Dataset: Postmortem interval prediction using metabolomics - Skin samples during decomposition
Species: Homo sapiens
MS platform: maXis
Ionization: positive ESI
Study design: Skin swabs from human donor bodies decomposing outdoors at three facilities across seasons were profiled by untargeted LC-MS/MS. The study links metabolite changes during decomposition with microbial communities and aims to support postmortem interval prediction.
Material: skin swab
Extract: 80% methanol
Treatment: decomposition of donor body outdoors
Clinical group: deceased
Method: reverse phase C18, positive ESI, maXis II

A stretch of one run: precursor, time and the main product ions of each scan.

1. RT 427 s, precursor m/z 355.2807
```text
{355.2764, 999}
{222.0578, 194}
{331.2948, 171}
{225.0725, 162}
{314.3037, 152}
{353.2727, 143}
{339.2503, 114}
{196.1048, 94}
{338.3086, 93}
{183.1089, 89}
{173.1224, 86}
{279.1632, 82}
{338.3612, 80}
{269.2137, 79}
{321.1979, 77}
{331.2430, 77}
{113.0750, 73}
{170.9941, 73}
{184.1706, 72}
{333.2453, 68}
{281.1902, 66}
{97.0298, 65}
```

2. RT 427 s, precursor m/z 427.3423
```text
{427.3417, 999}
{225.0736, 181}
{355.2117, 125}
{281.1428, 120}
{299.1418, 76}
{367.3308, 76}
{179.0744, 72}
{393.3575, 68}
{411.3682, 67}
{177.1616, 65}
{284.2627, 65}
{111.1114, 61}
{299.0546, 50}
{299.2040, 49}
{115.0266, 45}
{283.2523, 45}
{149.1351, 43}
{180.0639, 43}
{119.0856, 42}
{252.1520, 40}
{85.0641, 40}
{425.3163, 40}
```

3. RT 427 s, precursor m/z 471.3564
```text
{471.3583, 999}
{261.1017, 82}
{469.3240, 69}
{293.2855, 41}
{453.3346, 39}
{431.3040, 36}
{193.1228, 27}
{213.1172, 27}
{384.2136, 25}
{433.3800, 25}
{289.2865, 24}
{425.2785, 23}
{411.3657, 22}
{287.2374, 21}
{262.1098, 21}
{263.2250, 21}
{452.3816, 21}
{233.0882, 21}
{291.2395, 21}
{171.1078, 20}
{467.3252, 19}
{355.3070, 19}
```

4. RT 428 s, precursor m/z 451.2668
```text
{239.1497, 999}
{133.0869, 835}
{195.1122, 828}
{449.2930, 708}
{125.0516, 537}
{85.1019, 522}
{224.2621, 522}
{254.1535, 507}
{449.3705, 507}
{95.0790, 492}
{109.1023, 492}
{123.1209, 477}
{333.2866, 432}
{99.1160, 410}
{250.1086, 410}
{384.3466, 410}
{433.3490, 402}
{147.1172, 388}
{109.0609, 373}
{434.2589, 373}
{437.2432, 373}
{165.0618, 365}
```

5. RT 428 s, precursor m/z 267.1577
```text
{267.1545, 999}
{175.1470, 106}
{207.2142, 95}
{165.1624, 77}
{112.1152, 69}
{249.2381, 60}
{161.1064, 58}
{121.1006, 45}
{231.2099, 42}
{141.1283, 37}
```

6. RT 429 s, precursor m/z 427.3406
```text
{427.3388, 999}
{411.3559, 120}
{393.3484, 96}
{283.2668, 63}
{265.2392, 56}
{412.3625, 43}
{189.1646, 41}
{339.2963, 39}
{217.1965, 39}
{425.3757, 36}
{129.1251, 35}
{203.1246, 35}
{408.3107, 33}
{173.1305, 33}
{300.1098, 33}
{391.3049, 33}
{399.3470, 33}
{218.1550, 32}
{349.3146, 32}
{406.1834, 31}
{129.0903, 30}
{171.1205, 30}
```

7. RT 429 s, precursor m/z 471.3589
```text
{471.3599, 999}
{469.2983, 53}
{469.3503, 50}
{164.1313, 33}
{261.0765, 33}
{102.0625, 27}
{175.1027, 27}
{454.3523, 27}
{468.3645, 25}
{417.3514, 24}
{235.1427, 23}
{357.2353, 23}
{215.1892, 22}
{359.0939, 22}
{196.1263, 22}
{111.0833, 20}
{179.1555, 20}
{189.1171, 20}
{197.1281, 20}
{198.1291, 20}
{379.3366, 20}
{195.0994, 19}
```

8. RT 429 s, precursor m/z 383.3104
```text
{383.3142, 999}
{381.3355, 142}
{111.1209, 80}
{213.1303, 80}
{327.2679, 78}
{205.0827, 69}
{211.9230, 66}
{159.1261, 65}
{157.9698, 61}
{249.1780, 61}
{367.3157, 59}
{365.3014, 58}
{159.1069, 57}
{197.1436, 52}
{280.2582, 51}
{205.1721, 49}
{381.2175, 43}
{163.8424, 38}
{213.1642, 23}
{298.9765, 23}
{380.0793, 19}
```

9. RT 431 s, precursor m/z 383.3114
```text
{383.3103, 999}
{381.3417, 60}
{166.9860, 44}
{97.0210, 37}
{297.2245, 36}
{299.1665, 34}
{327.2580, 30}
{321.2956, 26}
{364.3261, 25}
{381.2023, 25}
{256.2089, 22}
{245.0507, 22}
{381.2562, 21}
{363.2835, 18}
{337.3416, 14}
```

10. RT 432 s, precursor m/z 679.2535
```text
{365.1365, 999}
{337.1048, 414}
{366.1408, 238}
{677.4714, 111}
{338.1123, 88}
{365.0418, 29}
{677.2504, 25}
{325.2052, 24}
{105.0747, 21}
{285.0288, 21}
```

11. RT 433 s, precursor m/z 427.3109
```text
{427.3072, 999}
{425.2288, 50}
{425.3246, 47}
{203.1246, 41}
{221.1463, 39}
{359.3069, 37}
{271.1622, 36}
{267.1094, 35}
{109.1058, 34}
{217.1527, 32}
{237.1800, 32}
{367.2928, 31}
{191.1296, 30}
{225.1689, 30}
{299.2034, 29}
{110.0664, 28}
{356.6967, 28}
{381.3168, 28}
{411.2569, 28}
{135.1098, 27}
{155.8649, 27}
{393.3205, 27}
```

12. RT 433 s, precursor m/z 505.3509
```text
{505.3491, 999}
{503.3407, 147}
{267.1564, 57}
{261.1027, 55}
{280.2284, 55}
{502.3862, 54}
{467.3185, 49}
{109.0578, 48}
{241.1739, 43}
{87.0433, 39}
{294.2058, 39}
{177.1645, 39}
{485.3610, 39}
{297.2328, 38}
{337.1783, 37}
{189.0918, 33}
{415.2786, 33}
{407.2879, 32}
{257.1989, 32}
{215.0978, 30}
{165.0951, 30}
{246.0202, 29}
```
